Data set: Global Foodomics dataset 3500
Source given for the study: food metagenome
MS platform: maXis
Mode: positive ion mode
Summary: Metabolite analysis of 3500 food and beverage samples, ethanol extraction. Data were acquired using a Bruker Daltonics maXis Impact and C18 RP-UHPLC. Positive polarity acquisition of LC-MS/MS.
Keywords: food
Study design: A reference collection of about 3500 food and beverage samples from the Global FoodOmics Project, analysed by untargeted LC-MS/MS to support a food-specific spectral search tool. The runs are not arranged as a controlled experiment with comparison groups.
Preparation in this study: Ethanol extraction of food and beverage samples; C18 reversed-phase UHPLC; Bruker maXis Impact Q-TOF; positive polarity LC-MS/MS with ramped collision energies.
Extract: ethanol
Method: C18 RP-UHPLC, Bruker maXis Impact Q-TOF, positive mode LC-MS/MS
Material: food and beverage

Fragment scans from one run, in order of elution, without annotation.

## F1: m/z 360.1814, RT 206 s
70.065	1
105.070	2
116.072	2
120.080	3
130.065	2
156.078	2
166.066	10
167.069	2
168.080	6
169.081	2
169.132	2
170.059	8
170.098	2
184.076	6
185.084	13
186.091	11
187.092	2
195.092	2
198.108	2
201.124	2
211.098	5
212.109	2
213.121	4
217.132	1
242.080	2
244.095	2
246.110	4
254.154	14
255.157	3
270.151	2
282.147	2
298.145	18
299.151	98
300.157	30
301.161	5
360.181	100

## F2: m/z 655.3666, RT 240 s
112.086	4
126.058	4
175.038	7
181.048	5
189.088	6
207.066	29
211.143	5
212.075	5
213.119	7
217.082	23
229.155	47
254.143	4
255.104	4
265.105	5
272.126	4
279.133	4
315.138	4
323.156	4
326.206	100
327.212	27
328.220	4
330.172	4
348.125	4
368.181	4
392.105	4
417.170	4
427.219	4
439.292	5
635.235	4
637.231	5
640.236	4
652.262	7
652.301	10
653.267	16

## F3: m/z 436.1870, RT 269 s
127.036	4
146.061	3
167.063	3
170.094	22
171.097	5
180.080	6
182.098	4
186.092	9
191.081	3
198.091	13
206.083	4
210.096	5
210.116	4
225.102	10
228.103	3
231.120	3
236.070	3
247.086	4
254.088	4
263.079	100
264.086	13
271.107	3
274.110	3
281.042	3
281.092	43
282.096	5
290.102	4
291.078	11
308.102	7
309.088	33
310.092	10
363.169	6
419.136	9
420.125	4
433.208	3
434.234	3

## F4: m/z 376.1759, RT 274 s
81.034	9
114.055	16
127.042	11
137.045	5
140.070	10
146.061	5
147.042	6
148.072	6
149.098	7
153.053	6
165.055	5
166.119	5
180.074	5
190.122	29
191.121	9
193.050	20
194.080	100
195.083	6
203.120	6
208.138	11
209.097	5
209.130	7
217.104	6
227.124	6
229.109	5
230.118	7
244.132	7
263.137	8
275.136	7
276.164	16
280.159	10
308.152	14
331.168	8
374.164	7
376.175	51

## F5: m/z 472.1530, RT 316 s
263.083	100
264.084	18
281.092	41
282.093	6
291.078	13
309.085	30
310.091	9
426.147	5
472.146	7

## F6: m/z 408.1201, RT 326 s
219.090	16
220.096	4
247.086	100
248.091	15
263.079	2
265.097	78
266.100	17
275.082	8
276.075	2
293.092	23
294.100	6
408.119	6

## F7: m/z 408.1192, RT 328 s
219.090	18
220.074	3
220.093	3
232.064	2
247.087	100
248.090	19
249.093	3
263.139	2
265.056	3
265.097	78
266.100	20
267.106	2
275.081	11
276.080	3
293.091	22
294.095	3
408.122	5

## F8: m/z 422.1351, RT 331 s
219.095	20
247.086	100
248.091	21
265.096	86
266.099	13
275.087	11
293.092	44
294.097	10
297.120	6
422.134	11

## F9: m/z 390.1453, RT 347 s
192.079	2
205.076	2
219.092	18
220.091	5
232.064	1
247.087	100
248.090	18
249.089	1
265.097	79
266.100	17
275.083	8
276.084	3
293.092	36
294.095	6
295.094	1
390.145	8

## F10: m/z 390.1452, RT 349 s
205.075	2
219.091	15
220.094	3
232.064	2
247.087	100
248.089	18
249.093	1
265.097	78
266.100	13
267.101	1
275.080	7
293.093	26
294.095	5
390.145	5

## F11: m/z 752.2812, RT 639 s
117.091	43
175.130	47
233.176	45
273.190	35
380.244	40
389.252	57
409.263	100
409.767	51
415.943	43
416.266	32
435.288	49
438.293	43
438.794	47
447.298	48
467.305	53
473.980	42
474.659	56
496.329	75
496.827	54
505.337	39
513.347	36
525.351	98
525.847	47
554.372	49
554.874	41
583.390	47
583.895	62
584.392	35
612.414	81
621.417	42
641.433	53
670.954	56
679.456	52
699.480	36
728.504	44
738.510	36

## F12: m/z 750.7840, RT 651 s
117.091	46
157.103	35
175.132	49
233.174	44
371.238	44
380.249	59
380.747	36
389.250	49
396.926	42
409.269	91
415.939	94
435.287	68
438.287	66
447.293	51
467.309	100
473.981	62
474.319	52
493.331	52
493.999	33
496.332	39
496.832	55
505.334	34
512.678	47
525.350	54
525.850	53
532.024	34
554.376	47
554.879	45
583.392	46
584.394	33
612.414	39
612.922	35
641.439	50
642.437	37
670.455	35
737.504	34

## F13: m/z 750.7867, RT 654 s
117.091	59
175.132	47
371.242	53
380.245	53
380.749	41
409.270	100
409.771	55
415.936	69
416.275	42
435.287	52
438.286	71
438.791	45
454.965	52
467.311	75
467.808	40
473.983	60
474.316	49
493.330	53
496.331	87
496.831	55
512.677	43
513.006	47
525.351	77
525.853	72
532.028	42
554.369	81
554.878	40
583.393	81
583.893	51
612.416	86
612.913	50
641.442	48
641.934	39
670.450	49
728.498	40
737.508	42

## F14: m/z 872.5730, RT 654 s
87.044	6
157.124	8
417.242	5
475.290	6
591.374	7
870.094	7
870.602	6
872.574	100

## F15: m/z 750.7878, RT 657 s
117.092	75
175.134	58
351.222	45
380.244	58
409.270	87
409.769	47
415.939	85
416.276	46
435.284	95
438.288	90
447.295	47
454.971	45
467.310	94
473.981	74
474.316	66
487.328	47
493.331	95
493.662	54
496.330	98
505.337	57
512.673	58
513.015	57
525.348	68
525.854	62
532.030	53
554.372	100
554.881	56
583.391	75
583.897	47
612.416	75
612.913	54
641.433	74
641.936	52
670.457	48
670.959	66
699.477	66

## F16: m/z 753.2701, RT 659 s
117.091	6
175.130	5
233.177	6
313.201	4
351.231	4
371.243	5
380.248	8
389.251	6
409.271	10
435.284	5
438.285	8
447.296	9
454.968	4
467.311	11
467.808	6
473.984	8
487.325	4
496.331	15
496.835	6
512.672	5
525.351	8
525.851	7
554.370	7
554.876	8
583.393	12
583.904	7
612.414	11
612.921	5
641.437	9
641.943	6
670.457	7
670.952	5
679.467	5
699.473	6
699.978	4
753.268	100

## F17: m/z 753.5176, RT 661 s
117.092	6
233.178	6
313.202	5
351.228	6
380.244	6
389.250	7
409.268	10
415.943	5
416.274	8
435.286	6
438.286	14
438.789	6
447.293	7
467.309	15
473.992	7
493.659	5
496.326	9
496.832	7
512.672	6
525.351	15
525.853	6
554.369	10
554.872	8
583.393	14
583.894	8
612.416	7
612.919	8
641.433	10
641.940	9
642.438	5
670.457	8
670.960	9
699.476	9
728.497	6
737.511	6
753.518	100

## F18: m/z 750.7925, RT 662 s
117.091	44
175.133	55
186.125	44
233.177	40
380.249	88
396.924	45
409.266	85
415.940	51
416.275	51
429.285	56
435.285	77
438.289	74
447.294	41
454.968	46
467.310	84
467.811	82
473.983	89
474.321	70
493.328	66
496.332	81
496.835	40
505.334	42
512.679	41
513.011	40
525.353	93
554.373	82
554.875	53
583.390	100
583.894	75
612.413	86
612.917	46
641.436	48
641.937	43
670.452	42
670.953	41
699.478	54

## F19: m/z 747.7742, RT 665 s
117.092	71
175.133	77
215.147	42
233.174	51
371.238	37
380.246	74
389.250	52
409.268	87
409.767	38
415.940	53
416.269	36
435.286	59
438.289	76
447.294	62
467.310	97
473.982	45
493.331	41
496.331	100
496.830	43
505.335	59
512.680	35
525.351	86
554.372	75
554.871	44
563.379	37
583.396	61
583.897	44
612.409	46
612.915	55
621.420	42
641.433	49
641.935	37
670.453	41
679.458	45
699.478	52
737.505	37

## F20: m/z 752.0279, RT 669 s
117.091	51
233.175	36
380.247	42
389.250	37
409.265	79
409.769	36
415.937	42
435.285	49
438.286	86
438.791	36
447.297	64
454.969	36
467.315	78
467.811	35
473.986	51
474.318	37
493.331	38
493.992	35
496.331	75
496.828	80
505.335	38
513.016	38
525.354	98
554.369	100
554.871	50
583.391	86
583.894	66
612.420	54
612.915	58
641.434	68
641.940	53
670.460	89
679.459	40
699.476	44
699.983	53
737.505	65

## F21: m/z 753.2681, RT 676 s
117.092	5
186.125	6
215.145	5
380.246	7
389.253	4
409.264	11
416.271	4
435.292	4
438.291	10
447.295	6
454.969	5
467.308	7
473.983	5
493.329	5
493.663	4
496.327	8
525.352	9
525.850	5
551.375	4
554.373	10
554.874	8
583.388	7
583.890	7
612.416	6
612.918	5
641.435	6
641.939	6
670.455	7
670.954	5
679.460	5
699.477	6
699.983	4
728.498	5
729.001	7
737.502	4
753.269	100

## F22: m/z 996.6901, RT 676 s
87.046	5
99.081	5
117.089	6
157.106	5
157.121	6
175.135	9
186.125	8
215.148	6
305.868	5
389.251	6
409.269	5
438.287	10
438.794	6
467.308	12
467.816	10
496.333	15
496.837	5
505.334	6
525.355	12
525.851	6
554.377	10
583.394	6
583.894	5
584.388	5
612.420	9
641.433	7
641.941	6
670.457	12
670.962	7
699.481	9
728.485	6
757.521	5
815.565	5
969.655	5
970.674	5
996.695	100

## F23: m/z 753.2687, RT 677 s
175.133	6
351.224	7
380.248	5
389.251	7
409.266	7
415.934	4
435.287	6
438.290	10
447.292	7
467.310	9
467.810	5
473.983	7
474.315	6
493.332	5
496.330	12
496.833	7
525.353	7
525.854	6
554.374	7
554.875	6
583.393	9
583.890	6
612.414	7
612.914	7
621.421	5
641.433	7
641.937	5
670.453	11
670.960	5
679.461	6
699.480	6
699.978	5
728.500	5
729.006	4
737.506	6
753.270	100

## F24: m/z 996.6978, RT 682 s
99.082	4
117.092	8
175.133	5
307.270	4
313.196	3
351.222	4
380.255	3
389.253	4
409.265	5
438.283	4
447.296	6
467.307	8
496.325	6
496.829	5
525.351	6
525.851	4
554.372	6
554.879	3
583.391	6
583.891	6
612.418	7
612.917	6
613.410	3
641.438	10
641.935	5
670.455	7
670.963	4
679.440	3
699.474	8
699.982	7
728.996	5
758.025	3
795.545	4
815.559	4
853.597	4
996.692	100

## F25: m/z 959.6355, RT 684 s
87.044	5
99.080	3
200.119	5
258.166	3
307.259	7
417.256	4
475.289	4
533.334	6
591.375	5
649.421	4
650.426	3
707.461	6
765.491	6
823.543	3
881.583	3
882.592	3
956.644	4
957.165	6
957.668	6
959.640	100

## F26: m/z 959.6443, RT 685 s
99.079	4
157.122	3
200.122	5
475.283	4
533.335	5
591.374	6
649.383	4
649.417	4
707.454	5
708.451	3
765.494	5
823.526	4
881.577	3
957.161	4
957.678	7
959.637	100

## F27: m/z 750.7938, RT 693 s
117.092	47
351.224	43
380.246	100
389.252	48
396.928	41
409.270	82
415.936	50
435.286	76
438.290	75
454.969	78
467.309	88
467.813	38
473.981	69
474.319	59
493.328	54
493.664	45
496.330	90
513.009	39
525.354	86
525.850	50
554.368	96
554.878	59
583.393	89
583.895	58
612.414	70
612.914	54
621.419	38
641.433	59
641.935	56
642.435	39
670.459	61
670.957	54
699.477	60
699.977	52
728.497	38
729.003	38

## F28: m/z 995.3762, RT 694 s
99.081	41
115.079	22
117.090	33
157.119	27
175.130	35
186.125	41
307.262	24
389.254	35
400.256	32
409.268	29
438.289	33
438.786	39
467.312	59
467.811	46
496.329	100
496.829	35
525.347	60
525.857	48
554.370	52
554.873	37
583.406	66
583.900	61
612.411	41
641.440	60
641.938	51
670.457	59
670.955	35
699.474	56
699.973	25
737.499	24
786.531	22
787.044	25
815.565	25
854.596	24
969.665	50
995.375	25

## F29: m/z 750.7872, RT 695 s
117.092	46
380.245	57
389.251	34
409.267	100
409.769	40
415.939	31
416.270	36
435.291	52
438.291	80
438.793	36
447.291	39
454.968	50
467.309	60
473.981	73
474.314	39
493.330	43
493.662	44
496.329	62
496.834	39
512.679	29
525.351	71
525.851	37
554.375	55
554.875	51
583.394	65
583.893	41
612.416	78
612.914	54
641.434	70
641.938	47
670.456	37
670.958	32
679.463	29
699.478	34
699.984	34
737.502	33

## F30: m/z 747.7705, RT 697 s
117.091	47
186.125	45
233.177	43
380.248	72
380.747	37
389.247	47
409.270	83
409.766	37
415.940	46
435.290	44
438.288	89
438.790	48
447.295	52
454.963	60
467.309	80
467.812	45
473.981	62
493.328	52
493.666	39
496.331	77
496.833	37
525.349	71
525.855	57
554.374	100
554.873	40
563.377	38
583.397	74
583.893	43
612.414	88
612.915	57
641.438	58
641.938	43
670.454	47
679.464	49
699.980	39
737.506	45
